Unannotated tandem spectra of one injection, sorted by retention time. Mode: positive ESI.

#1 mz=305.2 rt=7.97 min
strong (>30%): 305.2
medium (5-30%): 77.4 159.5 182.0 202.9 239.5 247.9 250.5 251.0 263.9 268.9 276.1 278.4 281.9

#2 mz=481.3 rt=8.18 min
strong (>30%): 481.3
medium (5-30%): 51.4 139.7 151.4 168.0 238.9 254.4 340.9 369.0 388.9 440.4 440.5 462.6 481.4

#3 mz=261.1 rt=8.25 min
strong (>30%): 261.1
medium (5-30%): 59.8 61.4 76.3 79.8 127.4 140.0 208.2 237.0 240.9 248.7 259.3
weak (<5%): 110.2 130.0

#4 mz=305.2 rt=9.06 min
strong (>30%): 305.2
medium (5-30%): 107.0 159.7 184.0 214.4 242.4 253.1 256.9 262.1 263.9 281.9 283.9 284.9 305.1

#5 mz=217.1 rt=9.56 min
strong (>30%): 217.1
medium (5-30%): 94.2 95.2 130.0 134.9 143.5 151.1 163.5 167.1 170.2 173.1 189.5 193.0 197.2

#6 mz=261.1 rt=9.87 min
strong (>30%): 261.1
medium (5-30%): 100.8 177.1 180.0 219.9 244.9
weak (<5%): 73.3 85.4 91.4 98.4 121.0 172.1 172.8 228.9

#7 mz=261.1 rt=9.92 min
strong (>30%): 261.1
medium (5-30%): 110.3 111.6 135.1 183.5 190.9 195.0 215.1 223.4 231.0 247.1
weak (<5%): 132.0 209.9 238.6

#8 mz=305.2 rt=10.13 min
strong (>30%): 305.2
medium (5-30%): 170.6 187.9 213.2 216.1 240.9 242.9 254.4 263.9 274.7 281.0 281.9 303.2 304.9

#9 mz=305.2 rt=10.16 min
strong (>30%): 305.2
medium (5-30%): 52.2 167.1 175.0 185.1 188.0 195.1 207.9 234.5 238.3 247.9 262.2 275.0 303.1

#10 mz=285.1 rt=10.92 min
strong (>30%): 285.1
medium (5-30%): 68.2 130.1 139.7 177.1 205.5 213.1 217.9 218.0 232.9 242.1 251.9 265.3 283.2

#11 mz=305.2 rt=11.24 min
strong (>30%): 305.2
medium (5-30%): 60.9 103.6 107.5 124.9 165.1 166.3 170.3 189.1 235.9 254.9 276.9 281.9 290.6

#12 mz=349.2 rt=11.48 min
strong (>30%): 349.2
medium (5-30%): 123.1 145.0 168.1 208.8 242.5 244.1 245.2 267.2 281.1 287.9 291.1 335.2 341.3

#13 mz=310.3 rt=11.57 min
strong (>30%): 310.3
medium (5-30%): 80.2 93.0 114.0 125.0 129.5 196.1 243.9 265.9 274.9 277.2 292.1 308.2 310.1

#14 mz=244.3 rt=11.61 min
strong (>30%): 244.3
medium (5-30%): 154.2 177.0 207.3 212.1 242.3 244.0
weak (<5%): 51.2 121.0 202.9 205.0 208.3 221.1 231.1

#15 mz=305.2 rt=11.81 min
strong (>30%): 305.2
medium (5-30%): 114.3 157.6 159.5 173.1 211.2 214.1 237.8 242.8 256.3 275.2 296.4 305.2 305.3

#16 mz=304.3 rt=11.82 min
strong (>30%): 256.3 304.3
medium (5-30%): 53.5 80.6 102.4 109.5 164.0 209.6 217.1 252.0 257.3 273.2 283.6 287.2

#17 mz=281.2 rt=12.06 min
strong (>30%): 281.2
medium (5-30%): 91.6 102.8 149.8 153.0 171.1 171.1 198.0 218.9 221.2 227.4 232.1 279.1 279.2

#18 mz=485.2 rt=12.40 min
strong (>30%): 485.2
medium (5-30%): 159.0 175.1 227.1 237.2 265.9 318.2 399.5 428.4 437.8 456.2 459.1 465.2 469.3

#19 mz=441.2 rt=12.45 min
strong (>30%): 441.2
medium (5-30%): 95.1 153.9 215.7 243.2 269.1 281.4 339.3 343.2 372.5 384.9 439.2 439.4 441.3

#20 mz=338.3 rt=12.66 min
strong (>30%): 338.3
medium (5-30%): 122.1 135.4 141.0 144.4 190.9 202.2 207.1 219.1 224.1 232.1 247.7 252.5 283.5

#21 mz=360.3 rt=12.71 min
strong (>30%): 360.3
medium (5-30%): 50.0 107.0 126.0 135.1 177.1 244.2 255.3 260.9 298.3 299.3 336.1 360.2 360.2

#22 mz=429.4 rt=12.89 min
strong (>30%): 296.3 429.4
medium (5-30%): 134.1 297.3
weak (<5%): 65.3 190.6 222.6 238.4 239.2 240.4 245.3 295.9 299.3 346.6

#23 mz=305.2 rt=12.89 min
strong (>30%): 305.2
medium (5-30%): 212.2 264.8 305.0
weak (<5%): 69.8 173.1 185.4 209.3 245.1 246.1 248.9 281.9 282.5 287.5

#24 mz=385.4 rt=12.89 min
strong (>30%): 296.3 385.4
medium (5-30%): 50.9 90.3 184.1 214.1 294.4 296.2 297.3 298.3 298.3 385.3
weak (<5%): 106.3 346.0

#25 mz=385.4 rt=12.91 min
strong (>30%): 296.3 297.3 385.4
medium (5-30%): 62.5 63.1 75.6 105.6 147.2 150.1 150.6 185.3 228.8 284.8 307.5

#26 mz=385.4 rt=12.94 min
strong (>30%): 296.3 385.4
medium (5-30%): 161.2 220.7 232.1 257.8 267.2 269.2 270.2 290.3 297.3 298.3 346.0 358.0

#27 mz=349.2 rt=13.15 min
strong (>30%): 349.2
medium (5-30%): 170.0 276.0 279.9 282.9 303.2 306.1 308.0 310.9 326.5 332.3 349.0 349.1 349.2

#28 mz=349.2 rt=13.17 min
strong (>30%): 349.2
medium (5-30%): 99.4 107.1 135.5 137.0 157.2 212.8 287.6 294.6 303.1 347.1 349.0 349.1 349.2

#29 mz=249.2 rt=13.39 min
strong (>30%): 249.2
medium (5-30%): 68.2 136.1 191.2 193.6 203.9 208.2 227.0 249.1
weak (<5%): 79.8 115.1 123.1 125.1 182.4

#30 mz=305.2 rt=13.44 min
strong (>30%): 305.2
medium (5-30%): 75.4 92.7 106.1 152.0 249.2 259.4 275.1 281.1 284.5
weak (<5%): 134.9 232.7 235.9 272.7

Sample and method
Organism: Peltigera hymenina (lichen)
MS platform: maXis
Study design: Surface scrapes from 110 spots of a single Peltigera lichen piece were extracted and analysed by LC-MS/MS to map small molecules and assign them to the microbial producers. The runs are spatial samples of one specimen, with no treatment groups.
Method: UHPLC C18, Maxis Q-TOF, positive ESI
Material: lichen surface scrape
Extract: 50:50 acetonitrile/water
Study: Peltigera sp Lichen Average Surface Scrape
